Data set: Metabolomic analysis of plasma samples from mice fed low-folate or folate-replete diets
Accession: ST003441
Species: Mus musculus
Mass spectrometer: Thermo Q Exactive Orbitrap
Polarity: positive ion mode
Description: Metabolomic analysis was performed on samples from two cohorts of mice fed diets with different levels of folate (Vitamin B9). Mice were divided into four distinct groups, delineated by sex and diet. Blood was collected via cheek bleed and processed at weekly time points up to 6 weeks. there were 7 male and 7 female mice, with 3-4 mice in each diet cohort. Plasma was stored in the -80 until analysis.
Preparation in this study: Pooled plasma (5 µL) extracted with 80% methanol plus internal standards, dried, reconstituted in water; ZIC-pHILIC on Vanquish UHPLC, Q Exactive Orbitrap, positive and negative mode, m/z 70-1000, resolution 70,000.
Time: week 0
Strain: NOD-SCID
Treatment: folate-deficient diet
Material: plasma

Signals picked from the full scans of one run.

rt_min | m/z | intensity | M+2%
4.15 | 257.113 | 3.9e5 | -
4.15 | 313.175 | 3.6e5 | -
4.15 | 874.783 | 3.4e5 | -
4.15 | 261.144 | 3.1e5 | -
4.15 | 225.123 | 2.1e5 | -
4.15 | 262.201 | 1.7e5 | -
4.15 | 180.102 | 1.4e5 | -
4.15 | 90.066 | 1.2e5 | -
4.15 | 218.082 | 1.1e5 | -
4.15 | 119.049 | 1.0e5 | -
4.15 | 619.163 | 1.0e5 | -
4.15 | 251.047 | 9.7e4 | -
4.15 | 73.076 | 9.7e4 | -
4.15 | 152.082 | 9.2e4 | -
4.15 | 144.102 | 9.1e4 | -
4.17 | 202.086 | 9.3e5 | -
4.17 | 182.081 | 3.9e5 | -
4.17 | 178.086 | 3.1e5 | -
4.17 | 876.798 | 2.3e5 | -
4.17 | 467.163 | 2.2e5 | -
4.17 | 243.134 | 1.8e5 | -
4.17 | 212.081 | 1.7e5 | -
4.17 | 199.169 | 1.4e5 | -
4.17 | 87.175 | 1.3e5 | -
4.17 | 758.495 | 1.2e5 | -
4.19 | 255.134 | 3.1e5 | -
4.19 | 401.247 | 9.9e4 | -
4.21 | 190.107 | 3.6e5 | -
4.21 | 405.199 | 1.4e5 | -
4.23 | 153.058 | 1.2e5 | -
4.25 | 112.051 | 6.5e5 | -
4.25 | 74.060 | 1.9e5 | -
4.27 | 173.117 | 1.3e5 | -
4.29 | 158.081 | 3.3e5 | -
4.29 | 258.108 | 2.7e5 | -
4.29 | 227.103 | 2.0e5 | -
4.29 | 335.022 | 1.5e5 | -
4.29 | 151.061 | 1.3e5 | -
4.29 | 366.210 | 1.1e5 | -
4.31 | 431.097 | 7.0e5 | -
4.31 | 154.050 | 1.6e5 | -
4.31 | 255.065 | 1.1e5 | -
4.31 | 206.140 | 9.7e4 | -
4.31 | 139.055 | 9.4e4 | -
4.31 | 840.398 | 9.2e4 | -
4.33 | 101.060 | 1.0e6 | -
4.33 | 136.087 | 9.4e4 | -
4.35 | 843.069 | 1.1e5 | -
4.35 | 140.047 | 1.1e5 | -
4.35 | 277.093 | 9.1e4 | -
4.37 | 432.100 | 1.8e5 | -
4.37 | 92.046 | 1.7e5 | -
4.37 | 840.733 | 1.6e5 | -
4.37 | 90.066 | 1.1e5 | -
4.37 | 208.191 | 1.1e5 | -
4.37 | 212.128 | 9.3e4 | -
4.39 | 180.077 | 6.1e5 | -
4.39 | 160.097 | 3.5e5 | -
4.39 | 112.076 | 2.9e5 | -
4.39 | 305.086 | 2.6e5 | -
4.39 | 336.155 | 1.7e5 | -
4.41 | 85.076 | 9.9e5 | -
4.41 | 100.076 | 4.6e5 | -
4.41 | 103.087 | 4.0e5 | -
4.41 | 110.071 | 3.0e5 | -
4.41 | 151.097 | 2.0e5 | -
4.41 | 128.082 | 1.5e5 | -
4.41 | 122.071 | 1.4e5 | -
4.41 | 125.082 | 1.3e5 | -
4.41 | 109.076 | 1.1e5 | -
4.43 | 190.050 | 5.9e5 | -
4.43 | 136.062 | 5.6e5 | -
4.43 | 212.110 | 1.3e5 | -
4.43 | 212.175 | 1.3e5 | -
4.43 | 159.076 | 1.2e5 | -
4.43 | 766.572 | 9.9e4 | -
4.45 | 271.092 | 3.9e5 | -
4.45 | 176.038 | 2.1e5 | -
4.45 | 327.068 | 1.9e5 | -
4.45 | 212.082 | 1.5e5 | -
4.45 | 129.055 | 1.4e5 | -
4.45 | 123.057 | 1.3e5 | -
4.45 | 142.061 | 1.3e5 | -
4.45 | 164.092 | 1.0e5 | -
4.47 | 242.113 | 1.8e5 | -
4.47 | 239.100 | 1.7e5 | -
4.47 | 787.663 | 9.3e4 | -
4.49 | 223.108 | 1.2e5 | -
4.49 | 447.347 | 1.1e5 | -
4.49 | 90.066 | 1.0e5 | -
4.51 | 273.144 | 1.9e5 | -
4.51 | 152.057 | 1.7e5 | -
4.51 | 162.076 | 1.2e5 | -
4.51 | 156.065 | 9.7e4 | -
4.51 | 267.097 | 9.4e4 | -
4.53 | 199.108 | 3.4e5 | -
4.53 | 394.189 | 1.1e5 | -
4.53 | 222.122 | 9.8e4 | -
4.53 | 157.097 | 9.3e4 | -
4.55 | 184.097 | 2.4e5 | -
4.55 | 114.061 | 1.6e5 | -
4.55 | 296.149 | 1.4e5 | -
4.55 | 841.066 | 1.3e5 | -
4.55 | 256.129 | 1.1e5 | -
4.57 | 139.042 | 4.9e5 | -
4.57 | 243.084 | 1.3e5 | -
4.57 | 100.112 | 1.2e5 | -
4.57 | 324.091 | 1.2e5 | -
4.57 | 115.074 | 9.8e4 | -
4.59 | 245.113 | 2.1e5 | -
4.59 | 167.045 | 1.7e5 | -
4.61 | 221.121 | 8.5e5 | -
4.61 | 117.091 | 7.1e5 | -
4.61 | 186.076 | 4.9e5 | -
4.61 | 203.091 | 3.3e5 | -
4.61 | 192.102 | 2.5e5 | -
4.61 | 173.092 | 9.8e4 | -
4.63 | 242.100 | 7.2e5 | -
4.63 | 202.107 | 5.6e5 | -
4.63 | 144.066 | 2.9e5 | -
4.63 | 218.148 | 1.5e5 | -
4.63 | 195.123 | 1.0e5 | -
4.63 | 186.185 | 1.0e5 | -
4.63 | 218.054 | 9.7e4 | -
4.63 | 98.060 | 9.6e4 | -
4.63 | 81.045 | 9.5e4 | -
4.63 | 89.729 | 9.5e4 | -
4.63 | 420.331 | 9.1e4 | -
4.65 | 85.028 | 2.1e5 | -
4.65 | 114.060 | 2.0e5 | -
4.65 | 129.104 | 1.4e5 | -
4.65 | 219.013 | 1.2e5 | -
4.65 | 330.177 | 1.2e5 | -
4.65 | 218.224 | 9.8e4 | -
4.67 | 392.287 | 5.1e5 | -
4.67 | 328.172 | 4.4e5 | -
4.67 | 289.047 | 3.9e5 | -
4.67 | 86.071 | 3.0e5 | -
4.67 | 233.163 | 1.4e5 | -
4.67 | 100.039 | 1.4e5 | -
4.67 | 172.153 | 1.3e5 | -
4.67 | 128.953 | 1.1e5 | -
4.67 | 226.069 | 1.0e5 | -
4.67 | 139.067 | 9.8e4 | -
4.69 | 115.063 | 9.6e5 | -
4.69 | 85.076 | 7.5e5 | -
4.69 | 230.144 | 5.4e5 | -
4.69 | 138.103 | 4.5e5 | -
4.69 | 136.048 | 3.5e5 | -
4.69 | 292.065 | 1.9e5 | -
4.69 | 291.045 | 1.4e5 | -
4.69 | 216.196 | 1.2e5 | -
4.69 | 173.137 | 1.1e5 | -
4.69 | 165.102 | 9.8e4 | -
4.71 | 118.082 | 3.2e5 | -
4.71 | 217.015 | 2.8e5 | -
4.71 | 97.076 | 1.2e5 | -
4.71 | 193.159 | 9.2e4 | -
4.73 | 114.070 | 6.3e5 | 48
4.73 | 165.114 | 5.4e5 | -
4.73 | 126.074 | 2.1e5 | -
4.73 | 199.181 | 1.6e5 | -
4.73 | 159.065 | 1.5e5 | -
4.73 | 136.087 | 1.2e5 | -
4.73 | 140.143 | 1.1e5 | -
4.75 | 114.062 | 5.1e5 | -
4.75 | 143.082 | 2.9e5 | -
4.75 | 124.039 | 1.3e5 | -
4.75 | 89.090 | 1.1e5 | -
4.75 | 117.119 | 1.1e5 | -
4.75 | 92.082 | 1.1e5 | -
4.77 | 215.139 | 4.3e5 | -
4.77 | 342.160 | 4.0e5 | -
4.77 | 333.176 | 1.0e5 | -
4.77 | 183.113 | 9.0e4 | -
4.79 | 171.076 | 4.1e5 | -
4.79 | 193.083 | 2.5e5 | -
4.79 | 340.144 | 2.0e5 | -
4.79 | 190.061 | 1.3e5 | -
4.79 | 805.554 | 1.3e5 | -
4.79 | 242.158 | 1.1e5 | -
4.79 | 219.174 | 1.1e5 | -
4.79 | 180.102 | 1.0e5 | -
4.81 | 158.110 | 4.2e5 | -
4.81 | 208.072 | 2.7e5 | -
4.81 | 621.813 | 2.2e5 | -
4.81 | 130.065 | 2.1e5 | -
4.81 | 151.039 | 1.3e5 | -
4.81 | 90.066 | 1.2e5 | -
4.81 | 804.402 | 1.1e5 | -
4.81 | 206.140 | 1.1e5 | -
4.83 | 400.243 | 4.2e5 | -
4.83 | 451.157 | 3.4e5 | -
4.83 | 176.071 | 2.4e5 | -
4.83 | 92.045 | 2.0e5 | -
4.83 | 140.082 | 1.4e5 | -
4.83 | 842.402 | 1.3e5 | -
4.83 | 208.108 | 1.1e5 | -
4.83 | 92.638 | 1.1e5 | -
4.83 | 445.165 | 9.4e4 | -
4.83 | 186.160 | 8.9e4 | -
4.85 | 248.064 | 2.4e5 | -
4.85 | 437.170 | 2.3e5 | -
4.85 | 299.160 | 9.3e4 | -
4.85 | 213.160 | 8.8e4 | -
4.87 | 144.138 | 6.8e5 | -
4.87 | 134.027 | 4.1e5 | -
4.87 | 166.078 | 3.0e5 | -
4.87 | 843.069 | 1.6e5 | -
4.89 | 241.154 | 6.3e5 | -
4.89 | 203.103 | 3.6e5 | -
4.89 | 182.030 | 2.3e5 | -
4.89 | 176.092 | 2.2e5 | -
4.89 | 237.087 | 2.1e5 | -
4.89 | 87.175 | 1.6e5 | -
4.89 | 87.063 | 1.0e5 | -
4.89 | 251.000 | 9.6e4 | -
4.89 | 146.983 | 9.1e4 | -
4.91 | 146.118 | 7.9e5 | -
4.91 | 181.053 | 7.7e5 | -
4.91 | 163.042 | 3.4e5 | -
4.91 | 98.096 | 1.2e5 | -
4.93 | 152.047 | 5.5e5 | -
4.93 | 159.114 | 2.6e5 | -
4.93 | 815.632 | 1.7e5 | -
4.93 | 84.508 | 1.6e5 | -
4.93 | 190.098 | 1.5e5 | -
4.93 | 92.082 | 1.4e5 | -
4.93 | 234.918 | 1.1e5 | -
4.93 | 401.247 | 1.0e5 | -
4.93 | 151.087 | 9.5e4 | -
4.95 | 298.114 | 6.7e5 | -
4.95 | 166.078 | 4.9e5 | -
4.95 | 91.971 | 3.0e5 | -
4.95 | 212.178 | 2.3e5 | -
4.95 | 110.078 | 1.5e5 | -
4.95 | 215.103 | 1.4e5 | -
4.95 | 245.095 | 1.3e5 | -
4.95 | 396.168 | 1.2e5 | -
4.95 | 521.344 | 1.2e5 | -
4.97 | 212.106 | 5.1e5 | -
4.97 | 158.124 | 5.0e5 | -
4.97 | 85.076 | 4.9e5 | -
4.97 | 120.047 | 3.1e5 | -
4.97 | 158.067 | 1.9e5 | -
4.97 | 830.565 | 1.9e5 | -
4.97 | 758.638 | 1.5e5 | -
4.97 | 380.173 | 1.5e5 | -
4.97 | 346.131 | 1.3e5 | -
4.97 | 92.732 | 1.2e5 | -
4.97 | 92.601 | 1.2e5 | -
4.97 | 336.180 | 1.1e5 | -
4.97 | 87.062 | 1.0e5 | -
4.97 | 84.620 | 1.0e5 | -
4.97 | 80.049 | 1.0e5 | -
4.97 | 90.177 | 9.3e4 | -
4.99 | 120.085 | 7.1e5 | -
4.99 | 166.094 | 7.1e5 | -
4.99 | 166.142 | 3.6e5 | -
4.99 | 120.075 | 2.8e5 | -
4.99 | 154.044 | 2.8e5 | -
4.99 | 90.055 | 2.3e5 | -
4.99 | 237.196 | 1.5e5 | -
4.99 | 220.077 | 1.5e5 | -
4.99 | 168.150 | 1.5e5 | -
4.99 | 182.102 | 1.1e5 | -
5.01 | 883.776 | 8.6e5 | -
5.01 | 120.084 | 8.5e5 | -
5.01 | 126.066 | 8.0e5 | -
5.01 | 166.092 | 6.6e5 | -
5.01 | 212.103 | 3.8e5 | -
5.01 | 548.297 | 3.6e5 | -
5.01 | 87.510 | 2.3e5 | -
5.01 | 159.115 | 2.3e5 | -
5.01 | 150.063 | 2.2e5 | -
5.01 | 128.107 | 1.9e5 | -
5.01 | 246.134 | 1.9e5 | -
5.01 | 286.159 | 1.8e5 | -
5.01 | 829.553 | 1.6e5 | -
5.01 | 176.174 | 1.6e5 | -
5.01 | 770.566 | 1.5e5 | -
5.01 | 170.081 | 1.5e5 | -
5.01 | 203.184 | 1.5e5 | -
5.01 | 394.189 | 1.3e5 | -
5.01 | 138.066 | 1.3e5 | -
5.01 | 92.676 | 1.2e5 | -
5.01 | 120.095 | 1.1e5 | -
5.01 | 126.091 | 1.1e5 | -
5.01 | 87.287 | 9.4e4 | -
5.03 | 86.060 | 5.1e5 | -
5.03 | 210.050 | 4.4e5 | -
5.03 | 114.073 | 2.7e5 | -
5.03 | 271.140 | 2.5e5 | -
5.03 | 219.195 | 1.7e5 | -
5.03 | 746.567 | 1.3e5 | -
5.03 | 185.092 | 1.2e5 | -
5.03 | 269.034 | 1.2e5 | -
5.03 | 434.334 | 1.1e5 | -
5.03 | 112.076 | 9.7e4 | -
5.03 | 98.122 | 8.9e4 | -
5.04 | 117.091 | 8.9e5 | -
5.04 | 140.079 | 6.0e5 | -
5.04 | 190.086 | 5.7e5 | -
5.04 | 886.116 | 5.5e5 | -
5.04 | 167.084 | 4.4e5 | -
5.04 | 91.054 | 3.9e5 | -
5.04 | 93.070 | 3.6e5 | -
5.04 | 172.116 | 3.1e5 | -
5.04 | 121.078 | 2.8e5 | -
5.04 | 781.254 | 2.1e5 | -
5.04 | 805.553 | 1.6e5 | -
5.04 | 90.066 | 1.6e5 | -
5.04 | 89.729 | 1.5e5 | -
5.04 | 79.054 | 1.5e5 | -
5.04 | 164.074 | 1.4e5 | -
5.04 | 174.107 | 1.4e5 | -
5.04 | 87.063 | 1.3e5 | -
5.04 | 794.602 | 1.3e5 | -
5.04 | 92.602 | 1.3e5 | -
5.04 | 121.065 | 1.1e5 | -
5.04 | 208.191 | 9.2e4 | -
5.06 | 84.285 | 1.1e6 | -
5.06 | 829.418 | 8.5e5 | -
5.06 | 884.110 | 5.6e5 | -
5.06 | 103.955 | 4.9e5 | -
5.06 | 107.049 | 3.3e5 | -
5.06 | 207.113 | 3.3e5 | -
5.06 | 89.618 | 2.8e5 | -
5.06 | 119.073 | 2.5e5 | -
5.06 | 77.038 | 2.5e5 | -
5.06 | 272.150 | 2.4e5 | -
5.06 | 217.140 | 2.1e5 | -
5.06 | 119.069 | 2.0e5 | -
5.06 | 92.082 | 1.9e5 | -
5.06 | 404.217 | 1.8e5 | -
5.06 | 87.175 | 1.7e5 | -
5.06 | 208.154 | 1.4e5 | -
5.06 | 359.265 | 1.4e5 | -
5.06 | 549.300 | 1.3e5 | -
5.06 | 815.633 | 1.3e5 | -
5.06 | 198.112 | 1.3e5 | -
5.06 | 98.077 | 1.2e5 | -
5.06 | 109.076 | 1.2e5 | -
5.06 | 157.086 | 1.0e5 | -
5.06 | 421.199 | 9.7e4 | -
5.08 | 882.774 | 1.1e6 | -
5.08 | 212.087 | 4.8e5 | -
5.08 | 144.081 | 3.3e5 | -
5.08 | 176.107 | 2.3e5 | -
5.08 | 113.035 | 2.2e5 | -
5.08 | 178.118 | 2.1e5 | -
5.08 | 152.107 | 2.0e5 | -
5.08 | 244.064 | 1.9e5 | -
5.08 | 84.508 | 1.9e5 | -
5.08 | 129.143 | 1.8e5 | -
5.08 | 763.593 | 1.8e5 | -
5.08 | 92.676 | 1.2e5 | -
5.08 | 159.076 | 1.2e5 | -
5.08 | 189.148 | 9.9e4 | -
5.08 | 74.068 | 9.1e4 | -
5.08 | 193.159 | 8.8e4 | -
5.08 | 792.551 | 8.8e4 | -
5.10 | 166.080 | 8.1e5 | -
5.10 | 214.099 | 5.4e5 | -
5.10 | 199.116 | 3.1e5 | -
5.10 | 129.066 | 2.9e5 | -
5.10 | 176.051 | 1.7e5 | -
5.10 | 148.076 | 1.3e5 | -
5.10 | 151.087 | 1.1e5 | -
5.10 | 227.139 | 8.9e4 | -
5.12 | 158.090 | 6.8e5 | -
5.12 | 301.139 | 2.5e5 | -
5.12 | 884.444 | 2.3e5 | -
5.12 | 212.013 | 2.2e5 | -
5.12 | 154.053 | 1.3e5 | -
5.12 | 280.121 | 9.8e4 | -
5.14 | 83.060 | 6.0e5 | -
5.14 | 169.084 | 3.2e5 | -
5.14 | 328.139 | 2.2e5 | -
5.14 | 269.074 | 1.9e5 | -
5.14 | 933.959 | 1.5e5 | -
5.14 | 92.082 | 1.5e5 | -
5.14 | 175.090 | 1.3e5 | -
5.14 | 247.092 | 1.3e5 | -
5.14 | 401.247 | 1.1e5 | -
5.14 | 902.813 | 9.4e4 | -
5.16 | 101.060 | 1.0e6 | -
5.16 | 285.155 | 9.2e5 | -
5.16 | 213.094 | 3.7e5 | -
5.16 | 91.971 | 3.5e5 | -
5.16 | 129.110 | 2.7e5 | -
5.16 | 105.954 | 2.6e5 | -
5.16 | 165.076 | 2.0e5 | -
5.16 | 366.118 | 1.7e5 | -
5.16 | 199.169 | 1.6e5 | -
5.16 | 87.175 | 1.4e5 | -
5.16 | 804.737 | 1.2e5 | -
5.16 | 250.988 | 1.2e5 | -
5.16 | 838.625 | 1.2e5 | -
5.16 | 299.160 | 1.0e5 | -
